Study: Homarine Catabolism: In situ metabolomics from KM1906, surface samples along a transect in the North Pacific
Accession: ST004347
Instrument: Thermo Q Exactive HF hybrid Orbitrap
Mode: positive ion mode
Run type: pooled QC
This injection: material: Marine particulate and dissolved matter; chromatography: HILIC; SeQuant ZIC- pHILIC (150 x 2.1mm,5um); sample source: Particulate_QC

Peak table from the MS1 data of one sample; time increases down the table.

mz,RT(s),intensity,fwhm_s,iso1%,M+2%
254.019,698,2.6e4,12,-,-
147.080,698,2.6e4,5,-,-
395.118,698,2.5e4,13,-,-
435.105,699,1.8e5,12,-,-
430.196,699,1.8e5,8,-,-
355.164,699,1.1e5,13,-,-
399.128,699,8.2e4,12,-,-
186.107,699,7.3e4,15,-,-
614.184,699,6.7e4,9,-,-
304.162,699,5.8e4,10,-,-
204.118,699,5.0e4,15,-,-
437.102,699,4.6e4,16,-,-
458.228,699,4.5e4,7,-,-
266.106,699,4.3e4,18,-,-
128.071,699,4.2e4,11,-,-
247.129,699,4.2e4,12,-,-
216.095,699,4.2e4,17,-,-
73.048,699,3.8e4,13,-,-
570.221,699,3.7e4,8,-,-
331.198,699,3.5e4,11,-,-
789.262,699,3.5e4,6,-,-
432.171,699,3.4e4,7,-,-
120.003,699,3.1e4,7,-,-
434.101,699,3.0e4,7,-,-
140.037,699,2.9e4,10,-,-
169.002,699,2.3e4,32,-,-
492.227,699,2.3e4,9,-,-
151.070,700,1.8e5,12,-,-
102.046,700,1.5e5,12,-,-
400.221,700,1.5e5,11,-,-
381.079,700,1.1e5,17,-,-
166.086,700,1.1e5,13,-,-
69.034,700,1.0e5,13,-,-
169.080,700,7.9e4,13,-,-
418.155,700,6.9e4,8,-,-
731.303,700,6.5e4,10,-,-
423.064,700,6.3e4,9,-,-
326.020,700,4.4e4,8,-,-
270.118,700,4.1e4,9,-,-
102.128,700,3.8e4,125,-,-
576.194,700,3.5e4,16,-,-
411.989,700,3.3e4,30,-,-
387.088,700,3.0e4,7,-,-
336.150,700,2.7e4,12,-,-
248.124,700,2.7e4,11,-,-
133.059,701,1.5e5,12,-,-
89.042,701,1.4e5,13,-,-
325.113,701,1.2e5,15,-,-
588.234,701,1.1e5,12,-,-
313.143,701,1.0e5,183,-,-
232.079,701,8.5e4,13,-,-
361.172,701,8.0e4,11,-,-
301.132,701,6.8e4,13,-,-
145.050,701,6.0e4,14,-,-
276.119,701,5.8e4,13,-,-
388.182,701,4.7e4,22,-,-
117.066,701,4.4e4,17,-,-
719.262,701,3.8e4,11,-,-
205.119,701,3.5e4,10,-,-
319.143,701,3.1e4,5,-,-
263.074,701,3.0e4,11,-,-
227.212,701,2.9e4,12,-,-
180.087,701,2.8e4,12,-,-
139.027,701,2.5e4,6,-,-
115.049,701,2.5e4,8,-,-
374.195,702,6.4e4,11,-,-
154.017,702,3.5e4,11,-,-
329.280,702,2.7e4,5,-,-
264.109,702,2.6e4,4,-,-
329.193,702,2.5e4,5,-,-
168.044,703,1.5e5,12,-,-
120.081,703,1.1e5,13,-,-
157.061,703,7.7e4,11,-,-
202.071,703,7.1e4,14,-,-
141.114,703,6.6e4,55,-,-
150.076,703,5.7e4,13,-,-
349.208,703,5.5e4,13,-,-
177.062,703,4.5e4,11,-,-
392.116,703,4.3e4,13,-,-
192.087,703,3.5e4,9,-,-
158.986,703,3.0e4,29,-,-
139.050,703,2.8e4,111,-,-
354.051,704,7.7e4,13,-,-
127.073,704,5.7e4,39,-,-
276.156,704,4.9e4,13,-,-
190.026,704,3.5e4,10,-,-
563.091,704,2.8e4,10,-,-
101.060,704,2.8e4,9,-,-
203.139,704,2.7e4,15,-,-
416.216,704,2.6e4,12,-,-
308.116,705,1.8e5,12,16,-
263.106,705,1.7e5,12,-,-
199.044,705,9.5e4,13,-,-
158.154,705,9.2e4,129,-,-
144.077,705,2.7e4,19,-,-
546.181,706,1.2e5,7,-,-
214.006,706,1.1e5,19,-,-
568.163,706,3.6e4,10,-,-
199.053,706,2.7e4,10,-,-
284.295,706,2.5e4,7,-,-
349.124,707,1.7e5,11,18,-
502.217,707,1.7e5,10,-,-
303.178,707,5.9e4,25,-,-
172.097,707,4.0e4,35,-,-
534.141,707,3.8e4,10,-,-
559.097,707,3.0e4,10,-,-
164.136,707,2.7e4,24,-,-
69.045,708,4.8e4,39,-,-
360.181,708,3.2e4,131,-,-
121.966,708,2.4e4,6,-,-
227.261,708,4.7e4,28,-,-
164.092,708,3.7e4,24,-,-
60.067,708,3.6e4,7,-,-
125.091,708,2.9e4,127,-,-
289.249,708,2.4e4,14,-,-
361.059,709,1.6e5,9,-,-
490.177,709,6.3e4,11,-,-
443.099,709,5.2e4,11,-,-
334.006,709,4.2e4,15,-,-
211.169,709,3.0e4,8,-,-
91.051,709,2.6e4,10,-,-
274.069,710,1.8e5,10,-,-
137.063,710,1.3e5,98,-,-
76.076,710,1.2e5,50,-,-
339.077,710,1.1e5,7,-,-
168.078,710,7.3e4,23,-,-
475.263,710,4.5e4,12,-,-
717.189,710,3.7e4,6,-,-
302.995,710,3.7e4,14,-,-
270.002,710,3.3e4,5,-,-
347.156,710,2.8e4,14,-,-
270.148,710,2.6e4,9,-,-
281.012,711,1.8e5,11,-,-
149.058,711,1.6e5,12,-,-
201.087,711,1.1e5,12,-,-
131.034,711,1.1e5,13,-,-
248.020,711,1.0e5,8,-,-
317.096,711,9.8e4,7,-,-
510.087,711,9.3e4,10,-,-
295.114,711,8.3e4,9,-,-
383.041,711,7.1e4,12,-,-
261.026,711,6.6e4,10,-,-
406.084,711,6.6e4,7,-,-
218.993,711,5.4e4,14,-,-
148.529,711,4.8e4,8,-,-
147.594,711,4.6e4,12,-,-
343.154,711,4.0e4,94,-,-
126.066,711,3.9e4,43,-,-
207.998,711,3.8e4,7,-,-
396.395,711,3.4e4,78,-,-
85.042,711,3.4e4,14,-,-
205.082,711,3.0e4,14,-,-
195.122,711,2.8e4,14,-,-
195.088,711,2.6e4,71,-,-
238.636,711,2.6e4,10,-,-
80.050,712,1.2e5,26,-,-
85.029,712,1.2e5,15,-,-
166.098,712,6.9e4,131,-,-
124.039,712,2.9e4,45,-,-
189.113,712,2.8e4,6,-,-
147.080,712,2.7e4,10,-,-
315.301,712,2.7e4,23,-,-
488.105,713,2.1e5,10,21,-
125.071,713,1.4e5,181,-,-
222.080,713,5.6e4,11,-,-
547.941,713,4.7e4,11,-,-
290.269,713,4.3e4,48,-,-
144.138,713,2.9e4,39,-,-
175.108,713,2.6e4,7,-,-
145.097,713,2.6e4,12,-,-
386.192,713,2.3e4,7,-,-
544.985,713,2.3e4,5,-,-
532.069,714,1.3e5,10,-,-
466.123,714,1.0e5,10,-,-
238.135,714,9.3e4,11,-,-
319.069,714,8.5e4,13,-,-
260.034,714,5.2e4,15,-,-
282.119,714,4.5e4,23,-,-
189.087,714,3.2e4,14,-,-
67.042,714,3.2e4,50,-,-
82.066,714,3.1e4,13,-,-
247.153,714,3.0e4,10,-,-
545.095,714,2.8e4,9,-,-
340.348,714,2.5e4,10,-,-
153.075,714,2.3e4,10,-,-
241.080,715,9.2e4,12,-,-
132.054,715,5.5e4,14,-,-
382.130,715,5.3e4,14,-,-
252.108,715,4.6e4,13,-,-
73.065,715,3.3e4,127,-,-
296.116,715,2.8e4,5,-,-
239.128,715,2.5e4,11,-,-
285.119,716,1.1e5,19,-,-
703.077,716,1.1e5,9,26,-
384.115,716,8.2e4,9,-,-
161.128,716,6.9e4,34,-,-
621.057,716,4.5e4,7,-,-
131.047,716,4.3e4,15,-,-
379.007,716,4.0e4,15,-,-
148.155,716,3.2e4,8,-,-
